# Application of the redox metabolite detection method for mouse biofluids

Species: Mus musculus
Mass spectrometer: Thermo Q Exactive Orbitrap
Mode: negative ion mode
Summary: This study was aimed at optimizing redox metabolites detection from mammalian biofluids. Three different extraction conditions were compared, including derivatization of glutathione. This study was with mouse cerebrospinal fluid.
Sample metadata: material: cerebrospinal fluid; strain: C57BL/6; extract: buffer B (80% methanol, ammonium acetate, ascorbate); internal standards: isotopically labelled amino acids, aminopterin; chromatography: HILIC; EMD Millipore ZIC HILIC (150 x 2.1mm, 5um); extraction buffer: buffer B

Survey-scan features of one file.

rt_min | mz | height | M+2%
8.74 | 258.983 | 3.6e4 | -
8.74 | 293.069 | 3.3e4 | -
8.74 | 383.101 | 3.2e4 | -
8.74 | 139.015 | 3.2e4 | -
8.74 | 319.007 | 3.0e4 | -
8.74 | 116.973 | 2.9e4 | -
8.74 | 269.078 | 2.8e4 | -
8.74 | 223.134 | 2.4e4 | -
8.74 | 273.025 | 2.4e4 | -
8.76 | 293.010 | 5.1e4 | -
8.76 | 287.041 | 2.9e4 | -
8.76 | 353.201 | 2.5e4 | -
8.77 | 185.021 | 1.2e5 | -
8.77 | 303.125 | 1.2e5 | -
8.77 | 125.024 | 7.6e4 | -
8.77 | 273.073 | 6.3e4 | -
8.77 | 103.004 | 3.5e4 | -
8.77 | 294.180 | 3.4e4 | -
8.77 | 125.900 | 3.2e4 | -
8.77 | 156.030 | 2.7e4 | -
8.77 | 102.028 | 2.7e4 | -
8.77 | 153.092 | 2.6e4 | -
8.77 | 127.040 | 2.5e4 | -
8.77 | 212.021 | 2.4e4 | -
8.79 | 162.070 | 6.2e4 | -
8.79 | 142.999 | 5.4e4 | -
8.79 | 117.056 | 2.6e4 | -
8.79 | 157.051 | 2.6e4 | -
8.79 | 92.026 | 2.5e4 | -
8.79 | 199.000 | 2.5e4 | -
8.82 | 119.035 | 1.9e5 | -
8.82 | 151.040 | 1.2e5 | -
8.82 | 130.062 | 1.0e5 | -
8.82 | 141.017 | 8.9e4 | -
8.82 | 287.011 | 8.5e4 | -
8.82 | 176.044 | 7.4e4 | -
8.82 | 185.055 | 6.6e4 | -
8.82 | 334.126 | 6.1e4 | -
8.82 | 166.044 | 4.5e4 | -
8.82 | 417.189 | 3.3e4 | -
